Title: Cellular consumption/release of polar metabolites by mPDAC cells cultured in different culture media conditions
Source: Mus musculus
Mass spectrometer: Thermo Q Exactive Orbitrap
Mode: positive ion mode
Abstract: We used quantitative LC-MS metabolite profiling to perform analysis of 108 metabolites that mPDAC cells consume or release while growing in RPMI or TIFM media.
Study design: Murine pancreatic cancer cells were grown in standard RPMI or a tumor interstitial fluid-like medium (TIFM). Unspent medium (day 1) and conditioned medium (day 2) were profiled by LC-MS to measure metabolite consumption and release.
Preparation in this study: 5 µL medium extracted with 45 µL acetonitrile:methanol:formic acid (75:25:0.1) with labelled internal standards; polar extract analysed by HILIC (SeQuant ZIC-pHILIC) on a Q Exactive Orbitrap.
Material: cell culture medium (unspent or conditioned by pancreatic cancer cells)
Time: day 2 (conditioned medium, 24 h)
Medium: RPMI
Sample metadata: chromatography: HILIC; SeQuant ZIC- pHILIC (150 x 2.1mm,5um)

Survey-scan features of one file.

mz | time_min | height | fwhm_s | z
216.059 | 6.04 | 1.7e5 | 13 | -
245.195 | 6.04 | 6.8e4 | 64 | -
102.066 | 6.06 | 4.5e5 | 14 | -
132.117 | 6.06 | 4.0e5 | 9 | -
192.066 | 6.06 | 1.2e5 | 19 | -
114.092 | 6.06 | 8.0e4 | 8 | -
85.204 | 6.06 | 7.8e4 | 9 | -
332.150 | 6.06 | 6.3e4 | 26 | -
187.108 | 6.06 | 6.3e4 | 10 | -
281.143 | 6.06 | 6.2e4 | 13 | -
424.098 | 6.08 | 1.8e5 | 6 | -
553.929 | 6.08 | 1.4e5 | 8 | -
360.180 | 6.08 | 1.2e5 | 12 | -
214.144 | 6.08 | 9.6e4 | 12 | -
350.327 | 6.08 | 6.4e4 | 17 | -
91.113 | 6.10 | 3.9e5 | 6 | -
159.493 | 6.10 | 1.5e5 | 9 | -
359.291 | 6.10 | 1.2e5 | 10 | -
84.064 | 6.10 | 1.2e5 | 46 | -
231.124 | 6.10 | 1.1e5 | 8 | -
217.093 | 6.10 | 9.3e4 | 7 | -
92.482 | 6.10 | 9.0e4 | 8 | -
102.128 | 6.10 | 8.9e4 | 14 | -
99.431 | 6.10 | 8.0e4 | 15 | -
132.093 | 6.12 | 6.5e5 | 12 | -
132.126 | 6.12 | 5.0e5 | 7 | -
371.238 | 6.12 | 4.3e5 | 15 | -
86.060 | 6.12 | 2.4e5 | 31 | -
425.302 | 6.12 | 2.0e5 | 13 | -
143.082 | 6.12 | 1.7e5 | 14 | -
170.118 | 6.12 | 1.7e5 | 11 | -
126.066 | 6.12 | 1.5e5 | 12 | -
158.082 | 6.12 | 1.4e5 | 8 | -
753.777 | 6.12 | 1.3e5 | 11 | -
159.608 | 6.12 | 1.2e5 | 10 | -
454.005 | 6.12 | 1.2e5 | 14 | -
128.709 | 6.12 | 1.2e5 | 17 | -
137.119 | 6.12 | 1.1e5 | 14 | -
172.153 | 6.12 | 1.0e5 | 9 | -
86.420 | 6.12 | 8.9e4 | 17 | -
75.486 | 6.12 | 8.2e4 | 13 | -
103.912 | 6.12 | 7.5e4 | 8 | -
239.148 | 6.12 | 7.5e4 | 9 | -
96.145 | 6.12 | 7.0e4 | 15 | -
73.610 | 6.12 | 6.3e4 | 18 | -
132.114 | 6.14 | 5.8e5 | 14 | -
209.093 | 6.14 | 5.4e5 | 17 | -
469.437 | 6.14 | 5.4e5 | 17 | 1
176.066 | 6.14 | 4.8e5 | 17 | -
202.099 | 6.14 | 4.4e5 | 17 | -
313.176 | 6.14 | 3.1e5 | 48 | -
258.109 | 6.14 | 2.6e5 | 13 | -
638.203 | 6.14 | 2.5e5 | 12 | -
865.310 | 6.14 | 1.9e5 | 8 | -
424.000 | 6.14 | 1.8e5 | 9 | -
514.313 | 6.14 | 1.8e5 | 17 | -
200.165 | 6.14 | 1.7e5 | 28 | -
354.337 | 6.14 | 1.6e5 | 108 | -
222.118 | 6.14 | 1.6e5 | 17 | -
662.516 | 6.14 | 1.5e5 | 17 | -
342.203 | 6.14 | 1.3e5 | 28 | -
73.029 | 6.14 | 1.1e5 | 5 | -
903.636 | 6.14 | 1.1e5 | 15 | -
437.020 | 6.14 | 1.1e5 | 15 | -
117.451 | 6.14 | 1.0e5 | 9 | -
98.794 | 6.14 | 9.9e4 | 8 | -
180.102 | 6.14 | 9.8e4 | 18 | -
205.905 | 6.14 | 9.3e4 | 15 | -
546.307 | 6.14 | 9.3e4 | 12 | -
246.171 | 6.14 | 7.9e4 | 32 | -
85.261 | 6.14 | 7.2e4 | 20 | -
71.804 | 6.14 | 6.7e4 | 24 | -
98.782 | 6.14 | 6.5e4 | 12 | -
90.458 | 6.14 | 5.7e4 | 15 | -
144.103 | 6.16 | 3.4e5 | 12 | -
159.552 | 6.16 | 3.1e5 | 17 | -
218.123 | 6.16 | 3.1e5 | 13 | -
201.160 | 6.16 | 2.9e5 | 26 | -
238.181 | 6.16 | 2.1e5 | 70 | -
329.142 | 6.16 | 1.8e5 | 17 | -
303.228 | 6.16 | 1.7e5 | 15 | -
444.271 | 6.16 | 1.7e5 | 11 | -
824.701 | 6.16 | 1.6e5 | 13 | -
243.182 | 6.16 | 1.6e5 | 12 | -
383.218 | 6.16 | 1.5e5 | 11 | -
523.456 | 6.16 | 1.4e5 | 19 | -
586.861 | 6.16 | 1.2e5 | 18 | -
384.579 | 6.16 | 1.2e5 | 13 | -
469.810 | 6.16 | 1.2e5 | 15 | -
256.782 | 6.16 | 1.2e5 | 19 | -
340.955 | 6.16 | 1.1e5 | 9 | -
165.625 | 6.16 | 1.1e5 | 18 | -
274.700 | 6.16 | 1.1e5 | 11 | -
158.611 | 6.16 | 1.1e5 | 15 | -
119.328 | 6.16 | 1.0e5 | 20 | -
158.097 | 6.16 | 9.4e4 | 27 | -
85.190 | 6.16 | 8.6e4 | 9 | -
107.608 | 6.16 | 8.3e4 | 19 | -
176.483 | 6.16 | 8.1e4 | 20 | -
81.207 | 6.16 | 7.5e4 | 14 | -
193.134 | 6.18 | 3.5e5 | 61 | -
277.200 | 6.18 | 3.0e5 | 52 | -
75.032 | 6.18 | 2.6e5 | 11 | -
155.091 | 6.18 | 2.5e5 | 20 | -
164.092 | 6.18 | 1.8e5 | 36 | -
306.182 | 6.18 | 1.8e5 | 67 | -
350.417 | 6.18 | 1.7e5 | 14 | -
440.385 | 6.18 | 1.6e5 | 57 | -
523.469 | 6.18 | 1.5e5 | 18 | -
168.069 | 6.18 | 1.4e5 | 21 | -
315.159 | 6.18 | 1.4e5 | 17 | -
424.006 | 6.18 | 1.4e5 | 19 | -
384.586 | 6.18 | 1.4e5 | 14 | -
226.108 | 6.18 | 1.3e5 | 17 | -
245.195 | 6.18 | 1.3e5 | 11 | -
250.891 | 6.18 | 1.1e5 | 18 | -
224.298 | 6.18 | 1.1e5 | 9 | -
108.151 | 6.18 | 1.1e5 | 17 | -
271.362 | 6.18 | 9.8e4 | 8 | -
81.562 | 6.18 | 9.7e4 | 14 | -
119.963 | 6.18 | 9.6e4 | 14 | -
109.809 | 6.18 | 9.6e4 | 17 | -
232.647 | 6.18 | 9.3e4 | 14 | -
392.288 | 6.18 | 9.1e4 | 12 | -
115.936 | 6.18 | 9.0e4 | 7 | -
638.338 | 6.18 | 8.7e4 | 15 | -
221.040 | 6.18 | 8.7e4 | 20 | -
102.889 | 6.18 | 8.3e4 | 20 | -
93.455 | 6.18 | 8.3e4 | 11 | -
395.814 | 6.18 | 8.2e4 | 9 | -
85.165 | 6.18 | 8.1e4 | 6 | -
72.399 | 6.18 | 7.0e4 | 11 | -
85.180 | 6.18 | 6.5e4 | 7 | -
237.137 | 6.20 | 4.6e5 | 24 | -
257.150 | 6.20 | 3.4e5 | 31 | -
159.557 | 6.20 | 3.2e5 | 8 | -
638.222 | 6.20 | 2.6e5 | 9 | -
424.064 | 6.20 | 2.4e5 | 9 | -
185.129 | 6.20 | 2.3e5 | 48 | -
148.097 | 6.20 | 2.3e5 | 74 | -
152.074 | 6.20 | 2.1e5 | 20 | -
159.615 | 6.20 | 1.5e5 | 8 | -
189.149 | 6.20 | 1.3e5 | 9 | -
92.482 | 6.20 | 1.3e5 | 15 | -
240.171 | 6.20 | 1.2e5 | 26 | -
115.123 | 6.20 | 1.2e5 | 12 | -
188.445 | 6.20 | 1.2e5 | 14 | -
115.618 | 6.20 | 1.1e5 | 18 | -
144.150 | 6.20 | 1.0e5 | 17 | -
303.149 | 6.20 | 9.9e4 | 13 | -
188.474 | 6.20 | 9.9e4 | 6 | -
380.337 | 6.20 | 9.3e4 | 22 | -
79.115 | 6.20 | 8.8e4 | 17 | -
130.863 | 6.20 | 8.6e4 | 7 | -
648.463 | 6.20 | 8.3e4 | 19 | -
93.018 | 6.20 | 7.9e4 | 17 | -
74.852 | 6.20 | 7.9e4 | 18 | -
681.484 | 6.20 | 7.7e4 | 20 | -
80.150 | 6.20 | 6.6e4 | 17 | -
74.540 | 6.20 | 5.7e4 | 9 | -
132.083 | 6.22 | 4.6e5 | 11 | -
237.197 | 6.22 | 4.2e5 | 216 | -
132.062 | 6.22 | 3.7e5 | 13 | -
214.100 | 6.22 | 3.1e5 | 13 | -
212.105 | 6.22 | 2.1e5 | 14 | -
212.087 | 6.22 | 1.8e5 | 8 | -
196.081 | 6.22 | 1.4e5 | 8 | -
506.436 | 6.22 | 1.3e5 | 15 | -
201.087 | 6.22 | 1.2e5 | 22 | -
826.717 | 6.22 | 1.1e5 | 14 | -
570.458 | 6.22 | 8.9e4 | 25 | -
173.116 | 6.22 | 8.9e4 | 27 | -
166.098 | 6.24 | 5.2e5 | 105 | -
212.128 | 6.24 | 1.5e5 | 17 | -
228.124 | 6.24 | 1.5e5 | 25 | -
517.422 | 6.24 | 1.1e5 | 14 | -
149.024 | 6.24 | 1.1e5 | 12 | -
225.124 | 6.24 | 1.0e5 | 18 | -
246.134 | 6.24 | 8.8e4 | 13 | -
294.449 | 6.24 | 8.8e4 | 14 | -
322.911 | 6.24 | 7.7e4 | 18 | -
99.431 | 6.24 | 6.1e4 | 9 | -
203.103 | 6.26 | 2.7e5 | 21 | -
148.070 | 6.26 | 1.8e5 | 13 | -
522.380 | 6.26 | 1.5e5 | 17 | -
190.050 | 6.26 | 1.0e5 | 11 | -
186.077 | 6.26 | 9.2e4 | 12 | -
647.459 | 6.28 | 1.8e5 | 52 | -
198.113 | 6.28 | 1.5e5 | 36 | -
171.138 | 6.28 | 9.2e4 | 11 | -
114.092 | 6.28 | 7.1e4 | 11 | -
132.136 | 6.28 | 5.6e4 | 11 | -
216.098 | 6.30 | 1.1e5 | 14 | -
424.364 | 6.30 | 1.0e5 | 8 | -
279.160 | 6.30 | 8.6e4 | 6 | -
332.150 | 6.30 | 5.8e4 | 7 | -
289.119 | 6.32 | 3.0e5 | 21 | -
151.087 | 6.32 | 6.6e4 | 8 | -
135.114 | 6.32 | 6.5e4 | 6 | -
258.182 | 6.32 | 6.1e4 | 8 | -
